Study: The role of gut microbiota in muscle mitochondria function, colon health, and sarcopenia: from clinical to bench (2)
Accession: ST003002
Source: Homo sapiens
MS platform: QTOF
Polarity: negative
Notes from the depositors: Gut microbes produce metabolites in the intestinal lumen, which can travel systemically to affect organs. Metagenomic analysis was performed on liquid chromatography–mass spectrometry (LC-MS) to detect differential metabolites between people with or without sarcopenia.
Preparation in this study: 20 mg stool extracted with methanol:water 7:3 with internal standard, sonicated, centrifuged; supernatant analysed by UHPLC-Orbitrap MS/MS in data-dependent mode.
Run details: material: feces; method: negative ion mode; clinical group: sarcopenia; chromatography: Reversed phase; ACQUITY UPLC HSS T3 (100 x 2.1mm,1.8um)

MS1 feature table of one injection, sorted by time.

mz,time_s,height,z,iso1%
379.919,11,2.5e2,-,-
103.977,15,2.9e2,-,-
327.920,24,2.8e2,-,-
628.871,26,3.5e2,-,-
190.944,34,4.0e2,-,-
130.944,41,1.2e3,-,-
207.968,41,9.5e2,-,-
254.997,41,6.8e2,-,-
134.961,41,4.7e2,-,-
147.946,41,3.4e2,-,-
318.052,41,1.1e3,-,-
162.940,41,9.4e2,-,-
173.962,41,4.5e2,-,-
303.087,41,3.8e2,-,-
381.005,42,1.3e3,-,-
301.977,42,1.0e3,-,-
399.952,42,8.3e2,-,-
143.991,42,6.3e2,-,-
288.111,42,6.2e2,-,-
636.966,42,1.4e3,-,-
497.931,42,1.4e3,-,-
499.927,42,5.1e2,-,-
227.101,42,4.9e2,-,-
173.104,42,4.1e2,-,-
639.964,42,3.5e2,-,-
592.933,43,1.3e3,-,-
254.968,43,1.1e3,-,-
434.946,43,7.6e2,-,-
548.897,43,7.3e2,-,-
510.933,43,7.2e2,-,-
734.943,43,7.0e2,-,-
452.919,43,6.7e2,-,-
354.943,43,6.3e2,-,-
581.039,43,6.3e2,-,-
690.909,43,6.3e2,-,-
594.931,43,5.7e2,-,-
289.107,43,4.4e2,-,-
383.003,43,3.5e2,-,-
485.061,43,3.2e2,-,-
98.957,43,1.1e3,-,-
276.928,43,1.1e3,-,-
483.062,43,1.1e3,-,-
232.893,43,7.6e2,-,-
194.929,43,6.8e2,-,-
374.905,43,6.7e2,-,-
428.846,43,5.6e2,-,-
180.948,43,5.1e2,-,-
382.007,43,3.6e2,-,-
302.003,43,3.3e2,-,-
267.961,44,1.1e3,-,-
450.949,44,5.9e2,-,-
216.035,44,1.4e3,-,-
193.035,44,1.2e3,-,-
214.020,44,1.2e3,-,-
169.986,44,9.7e2,-,-
186.024,44,9.6e2,-,-
246.048,44,9.2e2,-,-
134.944,44,7.2e2,-,-
116.973,44,6.0e2,-,-
219.031,44,4.8e2,-,-
374.931,44,4.3e2,-,-
185.022,45,1.2e3,-,-
257.934,45,1.1e3,-,-
274.958,45,8.6e2,-,-
78.960,45,8.0e2,-,-
135.921,45,7.3e2,-,-
229.999,45,6.9e2,-,-
115.004,45,4.2e2,-,-
259.931,45,4.1e2,-,-
401.948,45,2.7e2,-,-
302.027,45,1.4e3,-,-
303.024,45,1.2e3,-,-
429.120,45,1.2e3,-,-
334.970,45,1.1e3,-,-
194.956,45,1.0e3,-,-
442.009,45,4.2e2,-,-
374.991,46,1.3e3,-,-
80.966,46,1.3e3,-,-
262.075,46,1.0e3,-,-
360.050,46,9.7e2,-,-
257.033,46,8.0e2,-,-
341.991,46,7.3e2,-,-
443.012,46,6.8e2,-,-
246.030,46,6.1e2,-,-
316.099,46,5.8e2,-,-
200.041,46,5.7e2,-,-
372.934,46,5.5e2,-,-
181.071,46,5.2e2,-,-
260.062,46,5.0e2,-,-
220.996,46,4.8e2,-,-
276.955,46,4.8e2,-,-
285.027,46,4.2e2,-,-
370.047,46,3.8e2,-,-
168.029,46,3.4e2,-,-
278.051,46,3.1e2,-,-
470.911,46,8.7e2,-,-
414.077,46,7.2e2,-,-
423.990,46,7.0e2,-,-
236.992,46,6.9e2,-,-
187.009,46,6.7e2,-,-
426.005,46,6.2e2,-,-
556.967,46,5.7e2,-,-
458.027,46,5.3e2,-,-
190.942,46,5.2e2,-,-
472.908,46,3.9e2,-,-
283.977,46,3.1e2,-,-
218.040,47,1.2e3,-,-
652.943,47,7.5e2,-,-
379.955,47,7.5e2,-,-
521.966,47,6.6e2,-,-
186.001,47,4.4e2,-,-
480.980,47,4.0e2,-,-
477.932,47,3.8e2,-,-
556.002,47,3.3e2,-,-
646.874,47,1.3e3,-,-
452.920,47,1.2e3,-,-
608.910,47,9.8e2,-,-
434.946,47,9.4e2,-,-
690.910,47,8.9e2,-,-
354.943,47,8.8e2,-,-
256.066,47,8.1e2,-,-
336.969,47,7.6e2,-,-
594.930,47,7.2e2,-,-
512.931,47,6.2e2,-,-
272.065,47,6.1e2,-,-
257.056,47,4.2e2,-,-
212.033,48,1.2e3,-,-
258.082,48,9.5e2,-,-
214.049,48,8.7e2,-,-
382.040,48,4.6e2,-,-
356.059,48,3.7e2,-,-
223.138,48,9.1e2,-,-
149.101,48,8.0e2,-,-
265.092,48,3.9e2,-,-
274.140,49,7.8e2,-,-
244.166,49,5.8e2,-,-
83.014,49,4.7e2,-,-
280.104,49,4.6e2,-,-
274.061,49,2.9e2,-,-
149.046,49,1.3e3,-,-
145.062,49,1.1e3,-,-
220.082,49,1.0e3,-,-
318.130,49,9.5e2,-,-
341.108,49,8.4e2,-,-
135.067,49,5.9e2,-,-
164.986,49,5.2e2,-,-
154.062,49,5.1e2,-,-
253.091,49,5.0e2,-,-
981.016,49,4.5e2,-,-
115.040,49,4.2e2,-,-
317.145,49,4.2e2,-,-
198.076,49,3.4e2,-,-
145.050,49,2.6e2,-,-
251.077,50,1.5e3,-,-
85.030,50,1.4e3,-,-
334.075,50,1.3e3,-,-
158.046,50,1.1e3,-,-
383.118,50,9.5e2,-,-
217.119,50,8.9e2,-,-
131.035,50,8.6e2,-,-
215.104,50,8.3e2,-,-
84.046,50,7.9e2,-,-
186.077,50,7.8e2,-,-
156.067,50,7.6e2,-,-
201.124,50,5.2e2,-,-
73.030,50,4.9e2,-,-
304.104,50,4.3e2,-,-
127.040,50,4.3e2,-,-
209.066,50,4.1e2,-,-
112.041,50,3.5e2,-,-
185.093,50,3.4e2,-,-
272.124,50,3.2e2,-,-
322.113,50,3.2e2,-,-
223.082,50,2.6e2,-,-
187.072,50,1.4e3,-,-
93.046,50,1.4e3,-,-
115.004,50,1.3e3,-,-
87.009,50,1.3e3,-,-
137.036,50,1.3e3,-,-
526.176,50,1.2e3,-,-
339.092,50,9.4e2,-,-
117.020,50,9.2e2,-,-
221.066,50,9.1e2,-,-
191.055,50,8.9e2,-,-
216.088,50,8.9e2,-,-
163.061,50,8.7e2,-,-
132.067,50,8.4e2,-,-
245.114,50,7.9e2,-,-
424.145,50,7.2e2,-,-
177.040,50,6.9e2,-,-
203.104,50,6.8e2,-,-
260.077,50,6.5e2,-,-
206.049,50,6.3e2,-,-
99.009,50,6.1e2,-,-
470.151,50,5.9e2,-,-
301.075,50,5.7e2,-,-
321.081,50,5.7e2,-,-
404.177,50,5.6e2,-,-
262.093,50,5.5e2,-,-
257.068,50,4.9e2,-,-
249.061,50,4.7e2,-,-
231.099,50,4.4e2,-,-
181.017,50,4.2e2,-,-
460.124,50,3.9e2,-,-
94.031,50,3.8e2,-,-
155.035,50,3.4e2,-,-
126.057,50,3.3e2,-,-
305.087,51,1.3e3,-,-
230.066,51,1.3e3,-,-
243.017,51,1.1e3,-,-
290.088,51,1.0e3,-,-
129.020,51,9.7e2,-,-
185.022,51,9.5e2,-,-
175.025,51,9.4e2,-,-
193.072,51,9.3e2,-,-
227.023,51,8.9e2,-,-
175.071,51,8.8e2,-,-
215.056,51,8.3e2,-,-
233.066,51,8.1e2,-,-
275.076,51,7.8e2,-,-
287.053,51,7.4e2,-,-
245.075,51,7.4e2,-,-
103.040,51,7.2e2,-,-
258.991,51,7.2e2,-,-
183.016,51,6.8e2,-,-
143.036,51,6.7e2,-,-
377.084,51,6.3e2,-,-
231.051,51,6.0e2,-,-
293.087,51,5.9e2,-,-
253.002,51,5.9e2,-,-
207.051,51,5.6e2,-,-
485.150,51,4.8e2,-,-
219.051,51,4.6e2,-,-
289.140,51,4.5e2,-,-
227.066,51,4.2e2,-,-
98.025,51,4.0e2,-,-
277.092,51,3.8e2,-,-
235.081,51,3.8e2,-,-
199.062,51,3.7e2,-,-
97.030,51,3.3e2,-,-
399.113,51,3.1e2,-,-
214.072,51,1.2e3,-,-
148.044,51,9.1e2,-,-
160.062,51,9.1e2,-,-
257.034,51,8.5e2,-,-
287.076,51,8.4e2,-,-
142.051,51,8.3e2,-,-
135.013,51,8.1e2,-,-
272.079,51,7.6e2,-,-
341.065,51,6.9e2,-,-
133.051,51,6.8e2,-,-
209.047,51,5.6e2,-,-
194.996,51,5.6e2,-,-
435.125,51,5.5e2,-,-
225.007,51,5.3e2,-,-
379.084,51,4.3e2,-,-
232.084,51,4.0e2,-,-
152.035,51,4.0e2,-,-
955.967,51,3.8e2,-,-
125.025,51,3.0e2,-,-
180.067,52,1.2e3,-,-
279.038,52,1.0e3,-,-
170.046,52,8.0e2,-,-
224.067,52,6.3e2,-,-
368.083,52,6.0e2,-,-
92.026,52,4.2e2,-,-
195.033,52,4.1e2,-,-
400.095,53,6.2e2,-,-
343.994,53,6.0e2,-,-
228.036,53,4.8e2,-,-
270.047,53,4.2e2,-,-
301.026,53,1.3e3,-,-
299.005,53,5.1e2,-,-
258.083,53,5.0e2,-,-
303.023,53,4.7e2,-,-
329.019,53,3.0e2,-,-
157.036,54,1.4e3,-,-
397.008,54,1.4e3,1,44
291.989,54,1.4e3,-,-
192.958,54,1.3e3,-,-
318.993,54,1.2e3,-,-
206.974,54,1.2e3,-,-
485.048,54,1.0e3,-,-
178.979,54,8.3e2,-,-
130.943,54,8.1e2,-,-
320.991,54,7.5e2,-,-
304.001,54,7.3e2,-,-
487.046,54,5.4e2,-,-
364.962,54,5.2e2,-,-
302.028,54,5.1e2,-,-
283.026,54,5.0e2,-,-
331.969,54,4.9e2,-,-
347.946,54,4.7e2,-,-
194.956,54,4.6e2,-,-
220.996,54,4.2e2,-,-
274.060,54,3.7e2,-,-
286.024,54,3.4e2,-,-
441.016,54,3.3e2,-,-
145.967,54,3.0e2,-,-
267.943,54,6.3e2,-,-
350.984,54,5.6e2,-,-
377.966,54,5.2e2,-,-
179.955,54,5.2e2,-,-
162.940,54,4.8e2,-,-
267.073,54,4.6e2,-,-
171.016,54,4.2e2,-,-
254.997,54,4.0e2,-,-
222.952,55,6.4e2,-,-
245.013,55,5.4e2,-,-
221.025,55,4.8e2,-,-
406.047,55,4.8e2,-,-
243.900,55,4.6e2,-,-
119.947,55,4.4e2,-,-
195.933,55,3.6e2,-,-
169.018,55,1.4e3,-,-
247.014,55,5.7e2,-,-
167.909,55,3.2e2,-,-
178.951,56,8.3e2,-,-
184.062,56,5.7e2,-,-
409.021,56,4.0e2,-,-
78.035,56,1.5e3,-,-
225.931,56,6.7e2,-,-
250.980,56,3.5e2,-,-
165.913,57,9.2e2,-,-
243.897,57,3.8e2,-,-
393.893,58,3.8e2,-,-
85.030,58,3.6e2,-,-
209.949,58,6.4e2,-,-
221.848,58,6.2e2,-,-
201.889,58,6.0e2,-,-
164.836,58,2.7e2,-,-
160.842,59,1.3e3,-,-
127.871,59,5.7e2,-,-
174.077,59,2.5e2,-,-
87.009,60,3.7e2,-,-
161.045,60,3.5e2,-,-
117.019,60,3.5e2,-,-
281.248,60,3.5e2,-,-
133.051,60,7.5e2,-,-
147.068,61,6.7e2,-,-
103.977,61,4.5e2,-,-
207.967,61,4.3e2,-,-
179.014,62,4.6e2,-,-
121.923,62,4.3e2,-,-
269.914,62,4.3e2,-,-
175.025,62,2.9e2,-,-
184.885,62,4.0e2,-,-
243.894,62,3.1e2,-,-
955.968,62,2.5e2,-,-
232.975,63,4.1e2,-,-
167.909,63,2.9e2,-,-
194.928,63,7.5e2,-,-
203.887,63,4.0e2,-,-
130.051,63,3.8e2,-,-
378.917,63,3.8e2,-,-
119.947,63,3.5e2,-,-
184.068,64,3.9e2,-,-
525.207,64,3.3e2,-,-
203.104,65,5.3e2,-,-
259.816,65,4.6e2,-,-
257.819,65,1.4e3,-,-
78.959,65,1.3e3,-,-
223.847,65,7.4e2,-,-
110.984,65,3.2e2,-,-
125.874,66,1.4e3,-,-
255.821,66,1.3e3,-,-
127.870,66,9.6e2,-,-
177.845,66,8.7e2,-,-
179.841,66,7.7e2,-,-
170.884,66,4.3e2,-,-
198.906,66,3.5e2,-,-
187.108,66,7.6e2,-,-
209.949,66,7.0e2,-,-
393.893,67,3.5e2,-,-
201.124,67,3.3e2,-,-
224.067,67,1.1e3,-,-
323.098,67,1.0e3,-,-
82.954,67,9.8e2,-,-
462.144,67,9.0e2,-,-
187.072,67,7.3e2,-,-
217.119,67,7.3e2,-,-
313.140,67,7.0e2,-,-
435.126,67,6.4e2,-,-
359.075,67,5.7e2,-,-
341.063,67,5.7e2,-,-
244.129,67,3.8e2,-,-
460.127,67,3.6e2,-,-
115.041,67,2.8e2,-,-
133.051,68,1.1e3,-,-
245.114,68,1.0e3,-,-
214.071,68,9.9e2,-,-
170.046,68,7.1e2,-,-
100.077,68,5.9e2,-,-
182.032,68,5.7e2,-,-
163.040,68,4.3e2,-,-
85.030,68,4.3e2,-,-
245.071,68,3.5e2,-,-
230.067,68,6.0e2,-,-
305.086,68,5.7e2,-,-
142.051,68,5.2e2,-,-
